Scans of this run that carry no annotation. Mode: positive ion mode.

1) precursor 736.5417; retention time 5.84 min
MZ=551.3285|INT=5,
MZ=495.2658|INT=10,
MZ=439.2032|INT=8,
MZ=383.1413|INT=4,
MZ=74.0969|INT=100,
MZ=57.0705|INT=13

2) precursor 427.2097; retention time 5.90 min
MZ=427.2094|INT=100,
MZ=347.2520|INT=3,
MZ=324.3263|INT=14,
MZ=224.7746|INT=1,
MZ=142.9385|INT=27,
MZ=71.0859|INT=1,
MZ=69.0703|INT=2,
MZ=57.0703|INT=1

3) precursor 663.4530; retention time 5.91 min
MZ=607.3906|INT=9,
MZ=551.3278|INT=39,
MZ=495.2653|INT=100,
MZ=439.2029|INT=68,
MZ=383.1402|INT=51,
MZ=327.0775|INT=40,
MZ=57.0705|INT=22,
MZ=55.0280|INT=4

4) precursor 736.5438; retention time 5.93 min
MZ=551.3277|INT=5,
MZ=495.2653|INT=10,
MZ=439.2028|INT=7,
MZ=383.1402|INT=4,
MZ=74.0969|INT=100,
MZ=57.0705|INT=13

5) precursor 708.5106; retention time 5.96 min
MZ=663.4517|INT=8,
MZ=607.3897|INT=34,
MZ=551.3282|INT=53,
MZ=495.2652|INT=100,
MZ=439.2027|INT=57,
MZ=383.1402|INT=46,
MZ=327.0773|INT=24,
MZ=218.8415|INT=5,
MZ=57.0705|INT=17

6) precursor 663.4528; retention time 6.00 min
MZ=607.3905|INT=9,
MZ=551.3278|INT=39,
MZ=495.2651|INT=100,
MZ=439.2027|INT=62,
MZ=383.1401|INT=52,
MZ=327.0775|INT=45,
MZ=57.0705|INT=25,
MZ=55.0281|INT=4

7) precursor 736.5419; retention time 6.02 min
MZ=607.3894|INT=4,
MZ=551.3279|INT=5,
MZ=495.2650|INT=10,
MZ=439.2027|INT=7,
MZ=383.1402|INT=4,
MZ=74.0970|INT=100,
MZ=57.0705|INT=13

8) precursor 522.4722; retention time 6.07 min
MZ=75.1002|INT=16,
MZ=74.0969|INT=100,
MZ=57.0705|INT=10

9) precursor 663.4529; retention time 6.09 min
MZ=607.3901|INT=8,
MZ=551.3277|INT=37,
MZ=495.2650|INT=100,
MZ=439.2026|INT=66,
MZ=383.1400|INT=55,
MZ=327.0775|INT=43,
MZ=251.0465|INT=4,
MZ=57.0705|INT=26,
MZ=55.0281|INT=4

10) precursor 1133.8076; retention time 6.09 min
MZ=537.4811|INT=5,
MZ=471.3649|INT=100,
MZ=470.3543|INT=17,
MZ=469.3513|INT=17,
MZ=219.2540|INT=11,
MZ=219.2280|INT=7

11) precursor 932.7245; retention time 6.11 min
MZ=663.4467|INT=6,
MZ=607.3927|INT=30,
MZ=551.3288|INT=56,
MZ=495.2658|INT=100,
MZ=495.1923|INT=6,
MZ=439.2034|INT=64,
MZ=383.1398|INT=43,
MZ=327.0782|INT=22,
MZ=303.3278|INT=9,
MZ=225.7779|INT=4,
MZ=77.9335|INT=4,
MZ=68.0628|INT=5

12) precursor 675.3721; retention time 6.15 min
MZ=675.3735|INT=100,
MZ=668.2820|INT=1,
MZ=595.4127|INT=2,
MZ=555.4227|INT=17,
MZ=303.3254|INT=2,
MZ=239.0866|INT=2,
MZ=199.0513|INT=1,
MZ=195.0601|INT=1,
MZ=168.8374|INT=1,
MZ=151.0353|INT=1,
MZ=142.9383|INT=2,
MZ=95.8987|INT=1,
MZ=89.0600|INT=1,
MZ=75.0391|INT=4

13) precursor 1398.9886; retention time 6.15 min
MZ=663.4532|INT=38,
MZ=607.3896|INT=54,
MZ=551.3262|INT=50,
MZ=495.2654|INT=100,
MZ=439.2034|INT=58,
MZ=383.1396|INT=29,
MZ=327.0783|INT=14,
MZ=303.3264|INT=8

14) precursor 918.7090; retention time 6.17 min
MZ=793.5563|INT=13,
MZ=663.4507|INT=7,
MZ=607.3911|INT=30,
MZ=551.3279|INT=59,
MZ=495.2656|INT=100,
MZ=439.2023|INT=63,
MZ=383.1401|INT=44,
MZ=327.0777|INT=21

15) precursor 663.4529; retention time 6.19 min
MZ=607.3904|INT=9,
MZ=551.3276|INT=38,
MZ=495.2650|INT=100,
MZ=439.2025|INT=61,
MZ=383.1400|INT=44,
MZ=327.0774|INT=35,
MZ=57.0705|INT=22

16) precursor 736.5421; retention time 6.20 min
MZ=551.3278|INT=5,
MZ=495.2651|INT=11,
MZ=439.2027|INT=6,
MZ=383.1399|INT=4,
MZ=74.0969|INT=100,
MZ=57.0705|INT=14

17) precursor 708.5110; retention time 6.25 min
MZ=663.4539|INT=9,
MZ=607.3898|INT=38,
MZ=551.3277|INT=60,
MZ=495.2651|INT=100,
MZ=439.2024|INT=61,
MZ=383.1402|INT=39,
MZ=327.0775|INT=22,
MZ=57.0705|INT=18

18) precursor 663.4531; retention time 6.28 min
MZ=607.3909|INT=9,
MZ=551.3278|INT=40,
MZ=495.2651|INT=100,
MZ=439.2027|INT=64,
MZ=383.1401|INT=54,
MZ=327.0775|INT=45,
MZ=57.0705|INT=25

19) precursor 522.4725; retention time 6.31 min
MZ=369.2969|INT=18,
MZ=74.0969|INT=100,
MZ=71.0861|INT=7,
MZ=57.0704|INT=16

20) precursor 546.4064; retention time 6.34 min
MZ=417.2542|INT=7,
MZ=361.1921|INT=19,
MZ=305.1296|INT=8,
MZ=249.0674|INT=4,
MZ=74.0969|INT=100,
MZ=57.0705|INT=11

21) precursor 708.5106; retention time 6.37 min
MZ=663.4511|INT=11,
MZ=607.3931|INT=41,
MZ=574.0400|INT=5,
MZ=551.3265|INT=64,
MZ=495.2655|INT=100,
MZ=495.1912|INT=8,
MZ=439.2031|INT=51,
MZ=383.1414|INT=34,
MZ=327.0772|INT=19,
MZ=303.3410|INT=9,
MZ=303.3087|INT=6,
MZ=218.1302|INT=41,
MZ=74.0968|INT=9,
MZ=57.0704|INT=19

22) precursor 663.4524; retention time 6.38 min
MZ=607.3869|INT=9,
MZ=551.3282|INT=41,
MZ=495.2653|INT=100,
MZ=439.2026|INT=66,
MZ=383.1401|INT=50,
MZ=327.0778|INT=34,
MZ=57.0705|INT=24

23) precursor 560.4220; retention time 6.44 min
MZ=487.3312|INT=6,
MZ=431.2701|INT=11,
MZ=406.3203|INT=5,
MZ=375.2074|INT=34,
MZ=319.1454|INT=13,
MZ=303.3187|INT=7,
MZ=293.8531|INT=5,
MZ=292.2627|INT=5,
MZ=288.1227|INT=5,
MZ=74.0969|INT=100,
MZ=57.0705|INT=17

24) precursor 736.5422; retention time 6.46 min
MZ=551.3282|INT=6,
MZ=495.2655|INT=11,
MZ=439.2037|INT=6,
MZ=74.0970|INT=100,
MZ=57.0705|INT=13

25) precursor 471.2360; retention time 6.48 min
MZ=471.2362|INT=100,
MZ=391.2794|INT=4,
MZ=224.7861|INT=3,
MZ=142.9388|INT=30,
MZ=53.9245|INT=2

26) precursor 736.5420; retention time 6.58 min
MZ=607.3857|INT=4,
MZ=551.3271|INT=7,
MZ=495.2655|INT=10,
MZ=439.2020|INT=5,
MZ=383.1397|INT=5,
MZ=74.0969|INT=100,
MZ=57.0704|INT=13

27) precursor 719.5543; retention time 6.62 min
MZ=719.5492|INT=100,
MZ=599.4499|INT=8,
MZ=578.5159|INT=5,
MZ=452.2979|INT=87,
MZ=309.2398|INT=4,
MZ=303.3177|INT=6,
MZ=226.0680|INT=6,
MZ=184.0578|INT=5,
MZ=138.0526|INT=10,
MZ=95.0857|INT=4,
MZ=81.0704|INT=4,
MZ=79.9482|INT=4

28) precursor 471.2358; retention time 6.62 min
MZ=471.2362|INT=100,
MZ=424.2952|INT=2,
MZ=365.9212|INT=3,
MZ=325.1098|INT=3,
MZ=321.0050|INT=3,
MZ=218.1319|INT=2,
MZ=147.9422|INT=2,
MZ=142.9385|INT=24,
MZ=111.9406|INT=2,
MZ=74.0970|INT=6,
MZ=66.0034|INT=2,
MZ=57.0705|INT=4

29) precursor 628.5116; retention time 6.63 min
MZ=303.3231|INT=12,
MZ=74.0970|INT=100,
MZ=57.0706|INT=13

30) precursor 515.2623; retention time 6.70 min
MZ=515.2621|INT=100,
MZ=395.3139|INT=5,
MZ=221.1850|INT=8,
MZ=179.9857|INT=2,
MZ=142.9386|INT=15,
MZ=74.0969|INT=5,
MZ=71.9963|INT=2

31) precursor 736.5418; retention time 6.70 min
MZ=607.3917|INT=7,
MZ=551.3279|INT=19,
MZ=495.2626|INT=12,
MZ=439.2016|INT=4,
MZ=74.0969|INT=100,
MZ=57.0706|INT=16

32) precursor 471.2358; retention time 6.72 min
MZ=471.2359|INT=100,
MZ=303.3416|INT=4,
MZ=303.3092|INT=4,
MZ=218.2159|INT=13,
MZ=218.1892|INT=7,
MZ=164.8592|INT=3,
MZ=142.9383|INT=19,
MZ=101.9222|INT=3,
MZ=74.0969|INT=3

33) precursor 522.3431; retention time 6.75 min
MZ=369.2968|INT=100,
MZ=74.0970|INT=18

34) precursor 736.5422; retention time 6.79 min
MZ=663.4520|INT=21,
MZ=607.3901|INT=25,
MZ=551.3274|INT=41,
MZ=495.2642|INT=24,
MZ=439.2049|INT=9,
MZ=345.1620|INT=6,
MZ=74.0969|INT=100,
MZ=57.0705|INT=17

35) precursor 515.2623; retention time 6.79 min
MZ=515.2617|INT=100,
MZ=479.3741|INT=2,
MZ=435.3047|INT=5,
MZ=395.3129|INT=6,
MZ=303.3420|INT=2,
MZ=142.9385|INT=22,
MZ=74.0967|INT=4,
MZ=59.9315|INT=1

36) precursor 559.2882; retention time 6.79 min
MZ=559.2860|INT=100,
MZ=479.3313|INT=4,
MZ=439.3383|INT=10,
MZ=356.0378|INT=3,
MZ=303.3288|INT=4,
MZ=234.1734|INT=2,
MZ=142.9384|INT=9,
MZ=60.8907|INT=2

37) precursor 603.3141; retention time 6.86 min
MZ=603.3159|INT=100,
MZ=483.3635|INT=16,
MZ=239.0858|INT=3,
MZ=224.7939|INT=4,
MZ=223.8060|INT=3,
MZ=153.9389|INT=3,
MZ=142.9389|INT=6,
MZ=67.0335|INT=7

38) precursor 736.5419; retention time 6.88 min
MZ=663.4492|INT=13,
MZ=607.3890|INT=14,
MZ=551.3265|INT=24,
MZ=495.2645|INT=15,
MZ=439.2015|INT=9,
MZ=383.1432|INT=4,
MZ=74.0969|INT=100,
MZ=57.0705|INT=16

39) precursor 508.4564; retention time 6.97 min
MZ=74.0969|INT=100,
MZ=57.0705|INT=12

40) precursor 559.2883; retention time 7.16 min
MZ=559.2882|INT=100,
MZ=479.3346|INT=4,
MZ=439.3383|INT=13,
MZ=374.2611|INT=4,
MZ=303.3170|INT=5,
MZ=142.9386|INT=6,
MZ=94.0854|INT=4

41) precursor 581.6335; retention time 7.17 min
MZ=517.2644|INT=4,
MZ=508.5473|INT=29,
MZ=501.3743|INT=41,
MZ=363.4162|INT=5,
MZ=339.0009|INT=4,
MZ=331.3414|INT=4,
MZ=303.3318|INT=10,
MZ=74.0969|INT=100,
MZ=57.0705|INT=11,
MZ=53.0208|INT=4

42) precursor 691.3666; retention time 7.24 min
MZ=691.3656|INT=100,
MZ=571.4166|INT=28,
MZ=400.4030|INT=2,
MZ=303.3283|INT=4,
MZ=218.1290|INT=10,
MZ=218.1033|INT=4,
MZ=142.9384|INT=4

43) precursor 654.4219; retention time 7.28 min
MZ=501.3754|INT=100,
MZ=74.0971|INT=13

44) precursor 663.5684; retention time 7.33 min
MZ=663.5623|INT=100,
MZ=645.5536|INT=28,
MZ=493.3993|INT=14,
MZ=435.3601|INT=7,
MZ=425.3375|INT=29,
MZ=357.2768|INT=37,
MZ=305.2438|INT=12,
MZ=303.3333|INT=11,
MZ=289.2137|INT=10,
MZ=287.2345|INT=7,
MZ=218.1431|INT=39,
MZ=160.0856|INT=6,
MZ=80.0236|INT=9,
MZ=74.0970|INT=15

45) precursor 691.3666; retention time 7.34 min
MZ=691.3671|INT=100,
MZ=571.4156|INT=21,
MZ=502.5920|INT=4,
MZ=303.3245|INT=6,
MZ=218.2176|INT=27,
MZ=140.1761|INT=4,
MZ=124.9881|INT=3,
MZ=81.9866|INT=4,
MZ=55.0210|INT=3,
MZ=54.9592|INT=4

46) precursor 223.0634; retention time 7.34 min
MZ=223.0632|INT=37,
MZ=218.2460|INT=100,
MZ=218.2201|INT=44,
MZ=210.9278|INT=19,
MZ=146.0368|INT=20

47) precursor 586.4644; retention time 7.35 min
MZ=474.3112|INT=20,
MZ=418.2476|INT=10,
MZ=362.1876|INT=6,
MZ=303.3324|INT=8,
MZ=74.0970|INT=100,
MZ=57.0704|INT=13

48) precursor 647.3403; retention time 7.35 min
MZ=647.3394|INT=100,
MZ=527.3882|INT=15,
MZ=378.7527|INT=4,
MZ=303.3251|INT=5,
MZ=239.0864|INT=4,
MZ=143.0168|INT=4

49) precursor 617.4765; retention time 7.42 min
MZ=554.9541|INT=6,
MZ=505.0336|INT=5,
MZ=303.3243|INT=11,
MZ=89.8667|INT=5,
MZ=74.0969|INT=100

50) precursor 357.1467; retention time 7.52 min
MZ=357.1464|INT=100,
MZ=303.3358|INT=7,
MZ=238.8574|INT=4,
MZ=232.1651|INT=5,
MZ=227.9423|INT=4,
MZ=218.9265|INT=14,
MZ=218.8994|INT=11,
MZ=89.9759|INT=4

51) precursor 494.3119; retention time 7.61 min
MZ=461.0686|INT=5,
MZ=376.8396|INT=4,
MZ=341.2654|INT=100,
MZ=242.2466|INT=5,
MZ=224.7912|INT=5,
MZ=126.8893|INT=4,
MZ=74.0969|INT=15,
MZ=57.0705|INT=7

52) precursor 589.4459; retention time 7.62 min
MZ=579.6483|INT=6,
MZ=486.7344|INT=6,
MZ=369.7021|INT=6,
MZ=303.3427|INT=8,
MZ=218.8725|INT=33,
MZ=218.8462|INT=14,
MZ=74.0969|INT=100,
MZ=55.0682|INT=6

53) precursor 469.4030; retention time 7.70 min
MZ=303.3337|INT=11,
MZ=158.1022|INT=5,
MZ=122.9587|INT=6,
MZ=74.0969|INT=100,
MZ=57.0705|INT=9,
MZ=51.0813|INT=5

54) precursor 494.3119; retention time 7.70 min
MZ=341.2659|INT=100,
MZ=319.3267|INT=5,
MZ=277.1891|INT=4,
MZ=237.9062|INT=4,
MZ=224.7784|INT=8,
MZ=124.8960|INT=5,
MZ=108.8908|INT=4,
MZ=74.0966|INT=13

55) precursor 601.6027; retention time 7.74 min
MZ=601.6007|INT=100,
MZ=563.3773|INT=4,
MZ=531.5580|INT=43,
MZ=434.0220|INT=3,
MZ=212.8378|INT=3,
MZ=205.1730|INT=4,
MZ=110.1053|INT=3,
MZ=106.8765|INT=3,
MZ=74.0966|INT=12,
MZ=71.0497|INT=26

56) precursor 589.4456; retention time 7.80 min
MZ=303.3201|INT=8,
MZ=245.6048|INT=5,
MZ=218.3485|INT=26,
MZ=218.3228|INT=12,
MZ=141.3698|INT=5,
MZ=107.5811|INT=5,
MZ=91.2254|INT=5,
MZ=74.0969|INT=100

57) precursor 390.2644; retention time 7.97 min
MZ=303.3311|INT=9,
MZ=257.2733|INT=5,
MZ=120.9568|INT=4,
MZ=113.0072|INT=4,
MZ=74.0970|INT=100,
MZ=57.0705|INT=10

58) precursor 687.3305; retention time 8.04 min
MZ=371.1621|INT=100,
MZ=339.1571|INT=25,
MZ=142.9385|INT=11,
MZ=120.9660|INT=5

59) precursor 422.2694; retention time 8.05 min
MZ=349.1808|INT=37,
MZ=342.2722|INT=35,
MZ=313.0585|INT=8,
MZ=303.3318|INT=15,
MZ=274.8853|INT=7,
MZ=233.0884|INT=6,
MZ=117.0676|INT=6,
MZ=96.0786|INT=8,
MZ=74.0969|INT=100,
MZ=57.0704|INT=16

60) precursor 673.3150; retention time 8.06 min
MZ=357.1463|INT=100,
MZ=339.1568|INT=25,
MZ=142.9387|INT=15

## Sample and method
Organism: Streptomyces sp.
Instrument: Q Exactive HF
Study: Tuebingen Natural Product discover Class
